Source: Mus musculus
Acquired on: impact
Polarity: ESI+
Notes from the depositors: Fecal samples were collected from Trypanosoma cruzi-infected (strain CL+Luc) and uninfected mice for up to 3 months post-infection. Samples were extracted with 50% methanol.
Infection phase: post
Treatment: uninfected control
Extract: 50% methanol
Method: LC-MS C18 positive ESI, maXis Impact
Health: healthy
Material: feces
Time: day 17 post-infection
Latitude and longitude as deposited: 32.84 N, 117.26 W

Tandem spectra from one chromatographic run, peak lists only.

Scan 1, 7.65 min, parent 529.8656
+++, 40-100%: 496.3321; 496.8325
++, 10-40%: 117.0960; 131.0768
+, 0-10%: 89.0662; 103.0804; 230.1196; 497.3331; 527.3507

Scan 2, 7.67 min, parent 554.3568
+++, 40-100%: 554.3559
+, 0-10%: 117.0590; 117.0932; 145.0896; 175.1341; 313.2776; 389.2177; 447.2524; 525.3521; 525.8549

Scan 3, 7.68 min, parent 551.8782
+++, 40-100%: 117.0946; 131.0742; 145.0898; 175.1352; 313.2801; 389.2162; 525.3549; 525.8588; 526.3606
++, 10-40%: 117.0586

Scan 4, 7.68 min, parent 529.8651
+++, 40-100%: 496.3312
++, 10-40%: 89.0644; 99.0832; 117.0948; 131.0734; 133.0890; 175.1369; 496.8350; 497.3352; 527.3557

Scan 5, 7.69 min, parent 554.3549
+++, 40-100%: 554.3569
+, 0-10%: 117.0598; 117.0965; 145.0901; 175.1350; 313.2765; 389.2174; 447.2612; 525.3547; 525.8544

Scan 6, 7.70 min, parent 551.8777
+++, 40-100%: 117.0581; 117.0955; 175.1348; 313.2744; 389.2154; 447.2574; 505.3000; 525.3548
++, 10-40%: 184.0781; 525.8547

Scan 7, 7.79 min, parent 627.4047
+++, 40-100%: 627.4023
+, 0-10%: 103.0447; 117.0946; 175.1367; 313.2016; 419.2265; 477.2656; 535.3083; 598.3959; 598.9013

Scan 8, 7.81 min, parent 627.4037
+++, 40-100%: 627.4033
+, 0-10%: 103.0430; 117.0958; 157.1263; 175.1373; 233.1775; 313.2014; 361.1812; 477.2699; 593.3484

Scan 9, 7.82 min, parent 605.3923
+++, 40-100%: 605.3903
+, 0-10%: 103.0431; 117.0957; 165.0947; 175.1377; 233.1788; 433.2441; 491.2819; 549.3242; 576.3860

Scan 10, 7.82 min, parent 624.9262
+++, 40-100%: 622.0314
++, 10-40%: 103.0446; 117.0961; 175.1352; 233.1772; 477.2713; 535.3143; 593.3522; 621.4227; 623.0301

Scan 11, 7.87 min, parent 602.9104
+++, 40-100%: 103.0432; 117.0954; 175.1376; 265.0489; 433.2431; 491.2929; 549.3250; 576.3897; 599.4001; 599.9041

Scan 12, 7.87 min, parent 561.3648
+++, 40-100%: 525.3540; 561.3663
++, 10-40%: 117.0961; 131.0741; 525.8559; 526.3569; 558.3564; 558.6926
+, 0-10%: 558.0168; 559.3733

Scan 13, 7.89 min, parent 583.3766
+++, 40-100%: 583.3760
+, 0-10%: 117.0582; 117.0946; 145.0909; 175.1398; 339.2891; 389.2171; 505.3101; 554.3765; 554.8740

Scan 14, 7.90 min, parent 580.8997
+++, 40-100%: 117.0954; 145.0894; 339.2922; 554.3778; 554.8807
++, 10-40%: 313.1987; 389.2169; 447.2581; 505.2955; 563.3394

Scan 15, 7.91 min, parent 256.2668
+++, 40-100%: 256.2660
++, 10-40%: 88.0809; 102.0948
+, 0-10%: 83.0902; 116.1109; 130.1285; 144.1439

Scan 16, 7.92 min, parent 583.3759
+++, 40-100%: 583.3769
+, 0-10%: 117.0960; 175.1364; 313.2022; 339.2909; 389.2152; 447.2628; 505.3011; 554.3766; 554.8727

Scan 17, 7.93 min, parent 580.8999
+++, 40-100%: 117.0595; 117.0956; 175.1365; 339.2934; 389.2139; 447.2542; 554.3754; 554.8738
++, 10-40%: 505.3044; 577.3926

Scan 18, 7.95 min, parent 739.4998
+++, 40-100%: 737.4846; 737.9882
++, 10-40%: 86.1016; 263.1413; 459.3580
+, 0-10%: 116.0749; 117.0953; 120.0841; 264.1452; 460.3613

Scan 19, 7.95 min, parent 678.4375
+++, 40-100%: 678.4360
+, 0-10%: 103.0422; 115.0798; 117.0951; 157.1278; 175.1359; 347.1642; 463.2532; 579.3300; 642.4252

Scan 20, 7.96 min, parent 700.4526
+++, 40-100%: 700.4491
+, 0-10%: 117.0952; 175.1357; 233.1790; 313.2023; 389.2514; 391.1949; 449.2412; 507.2752; 623.3699

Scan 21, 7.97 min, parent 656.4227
+++, 40-100%: 656.4212
+, 0-10%: 99.0843; 103.0434; 117.0951; 157.1091; 175.1355; 361.1821; 389.2535; 419.2271; 620.4109

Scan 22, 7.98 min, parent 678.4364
+++, 40-100%: 678.4355
+, 0-10%: 117.0941; 157.1059; 175.1350; 186.1271; 233.1755; 313.1966; 463.2516; 521.2891; 579.3310

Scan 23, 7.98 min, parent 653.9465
+++, 40-100%: 117.0943; 175.1370; 233.1743; 419.2277
++, 10-40%: 157.1051; 157.1256; 361.1836; 477.2657; 627.4162; 651.3860

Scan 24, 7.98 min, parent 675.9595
+++, 40-100%: 117.0954; 175.1356; 672.4483
++, 10-40%: 99.0853; 133.0901; 233.1779; 389.2544; 405.2083; 521.2967; 649.9323

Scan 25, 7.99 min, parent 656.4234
+++, 40-100%: 656.4234
+, 0-10%: 99.0856; 117.0952; 175.1372; 233.1786; 361.1849; 419.2220; 535.3149; 627.4233; 651.3927

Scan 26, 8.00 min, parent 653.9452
+++, 40-100%: 103.0437; 117.0959; 175.1363; 233.1779; 419.2264; 651.3904
++, 10-40%: 361.1868; 389.2532; 593.3580; 627.4169

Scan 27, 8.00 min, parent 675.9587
+++, 40-100%: 117.0951; 175.1351; 463.2540; 672.4467
++, 10-40%: 87.0490; 157.1248; 313.1970; 389.2532; 405.2168; 672.9495

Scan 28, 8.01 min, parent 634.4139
+++, 40-100%: 634.4101
+, 0-10%: 103.0437; 117.0944; 175.1354; 375.1995; 389.2538; 433.2433; 549.3270; 605.4086; 607.3683

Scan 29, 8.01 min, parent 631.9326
+++, 40-100%: 87.0498; 117.0948; 157.1260; 175.1352; 233.1780
++, 10-40%: 99.0849; 375.2008; 549.3216; 605.4036; 607.3709

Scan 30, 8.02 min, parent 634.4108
+++, 40-100%: 634.4113
+, 0-10%: 103.0434; 117.0959; 175.1370; 233.1794; 375.2019; 433.2412; 491.2782; 549.3246; 605.4078

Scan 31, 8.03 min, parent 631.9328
+++, 40-100%: 103.0440; 117.0953; 175.1371; 233.1773
++, 10-40%: 186.1261; 313.2006; 375.2024; 491.2891; 549.3256; 605.9142

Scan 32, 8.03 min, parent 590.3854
+++, 40-100%: 554.3720; 590.3840
++, 10-40%: 554.8771
+, 0-10%: 131.0732; 389.2502; 411.3656; 447.2999; 505.3331; 555.3745; 563.3814

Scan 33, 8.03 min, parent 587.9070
+++, 40-100%: 554.3746; 554.8738
++, 10-40%: 89.0653; 117.0946; 131.0734; 175.1377; 505.3426; 555.3795
+, 0-10%: 313.1971; 389.2539

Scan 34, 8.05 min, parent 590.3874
+++, 40-100%: 554.3761; 590.3851
++, 10-40%: 554.8758
+, 0-10%: 117.0946; 131.0747; 403.2328; 411.3694; 505.3364; 555.3782; 587.4207

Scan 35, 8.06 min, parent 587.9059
+++, 40-100%: 554.3737; 554.8745
++, 10-40%: 117.0955; 131.0741; 175.1340; 411.3660; 505.3397; 555.3839
+, 0-10%: 313.1957; 447.2872

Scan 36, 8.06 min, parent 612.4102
+++, 40-100%: 117.0954; 157.1253; 175.1354; 447.2577; 583.3929
++, 10-40%: 108.0905; 184.0762; 279.2358; 331.2160; 583.9008

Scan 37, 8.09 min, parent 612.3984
+++, 40-100%: 612.3965
+, 0-10%: 117.0944; 157.1085; 175.1364; 279.2338; 389.2151; 389.2526; 505.3000; 583.3957; 583.9039

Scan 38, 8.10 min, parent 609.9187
+++, 40-100%: 117.0604; 117.0954; 175.1348; 563.3404; 583.3997; 583.8984
++, 10-40%: 157.1254; 331.1743; 447.2606; 505.3025

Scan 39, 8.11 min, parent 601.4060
+++, 40-100%: 337.2080
++, 10-40%: 117.0940; 175.1375; 319.1993; 338.2138; 389.2153; 447.2557; 505.2941; 563.3407; 599.4255

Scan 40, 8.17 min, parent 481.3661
+++, 40-100%: 479.3159; 481.3657
+, 0-10%: 165.0963; 321.2814; 331.2669; 331.3198; 478.2977; 479.2513

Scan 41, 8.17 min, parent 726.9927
+++, 40-100%: 117.0951; 723.4883
++, 10-40%: 99.0838; 103.0441; 175.1370; 186.1261; 233.1761; 389.2525; 681.4078; 723.9855

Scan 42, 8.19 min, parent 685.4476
+++, 40-100%: 685.4442
+, 0-10%: 103.0435; 117.0957; 175.1357; 233.1772; 389.2534; 419.2227; 477.2655; 593.3504; 651.3998

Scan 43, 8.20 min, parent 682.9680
+++, 40-100%: 117.0947; 175.1363; 651.3942
++, 10-40%: 99.0845; 103.0438; 115.0794; 186.1277; 233.1760; 419.2302; 593.3506

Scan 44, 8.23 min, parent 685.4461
+++, 40-100%: 685.4456
+, 0-10%: 117.0951; 157.1065; 175.1361; 205.1084; 313.2056; 389.2533; 419.2240; 447.2948; 477.2686

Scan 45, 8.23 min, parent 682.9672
+++, 40-100%: 117.0946; 175.1372; 679.4584
++, 10-40%: 103.0443; 186.1292; 233.1759; 389.2498; 477.2637; 593.3464; 651.3941

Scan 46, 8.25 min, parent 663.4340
+++, 40-100%: 663.4310
+, 0-10%: 103.0434; 117.0965; 175.1374; 313.2036; 389.2518; 433.2401; 491.2906; 549.3297; 607.3654

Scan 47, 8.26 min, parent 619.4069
+++, 40-100%: 619.4064
++, 10-40%: 131.0753; 337.2357; 583.3939; 583.8989; 584.3952
+, 0-10%: 117.0948; 175.1348; 338.2454; 447.2896

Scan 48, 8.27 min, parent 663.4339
+++, 40-100%: 663.4338
+, 0-10%: 103.0435; 117.0962; 175.1368; 233.1757; 375.2013; 389.2555; 491.2840; 607.3696; 661.4651

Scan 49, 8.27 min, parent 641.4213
+++, 40-100%: 641.4193
+, 0-10%: 108.0907; 117.0948; 175.1366; 233.1797; 389.2238; 505.3005; 612.4208; 612.9140; 621.3839

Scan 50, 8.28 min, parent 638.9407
+++, 40-100%: 117.0952; 157.1252; 175.1358; 447.2620; 505.3024; 612.4100; 612.9210
++, 10-40%: 117.0597; 389.2113; 447.2972

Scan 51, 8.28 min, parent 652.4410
+++, 40-100%: 115.0797; 117.0952; 650.4186
++, 10-40%: 103.0440; 175.1363; 186.1270; 375.1999; 549.3273; 607.3652; 649.4169

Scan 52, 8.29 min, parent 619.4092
+++, 40-100%: 619.4033
++, 10-40%: 87.0484; 117.0954; 131.0717; 337.2362; 583.3942; 583.8962; 617.4365
+, 0-10%: 157.1269; 175.1382

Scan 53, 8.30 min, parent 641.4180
+++, 40-100%: 641.4164
+, 0-10%: 117.0579; 117.0946; 175.1370; 313.1992; 389.2197; 389.2507; 447.2588; 563.3426; 612.4150

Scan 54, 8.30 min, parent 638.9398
+++, 40-100%: 99.0853; 117.0587; 117.0951; 175.1358; 447.2572; 505.3009; 612.4162; 612.9179
++, 10-40%: 389.2224; 621.3792

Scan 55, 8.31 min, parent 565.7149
+++, 40-100%: 117.0955; 145.0912; 331.2110; 389.2534; 447.2962; 553.3194
++, 10-40%: 177.1181; 313.2064; 437.2411; 563.3760

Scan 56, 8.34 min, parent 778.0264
+++, 40-100%: 117.0947; 175.1356; 774.0175; 774.5216; 775.0167
++, 10-40%: 99.0853; 157.1070; 186.1293; 233.1790; 389.2501

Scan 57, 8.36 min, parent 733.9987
+++, 40-100%: 117.0956; 157.1266; 175.1354; 233.1759
++, 10-40%: 87.0493; 103.0436; 186.1259; 389.2596; 505.3340; 695.4154

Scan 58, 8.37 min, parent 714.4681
+++, 40-100%: 714.4645
+, 0-10%: 103.0438; 117.0948; 157.1085; 175.1364; 477.2668; 535.3098; 593.3497; 651.3943; 709.4384

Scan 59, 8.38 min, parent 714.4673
+++, 40-100%: 714.4651
+, 0-10%: 103.0435; 117.0952; 175.1367; 389.2525; 419.2248; 535.3112; 593.3489; 651.3964; 709.4392

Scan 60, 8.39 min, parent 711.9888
+++, 40-100%: 103.0432; 117.0954; 157.1255; 175.1362; 186.1275; 447.2953; 651.3954
++, 10-40%: 233.1783; 593.3496; 709.4399
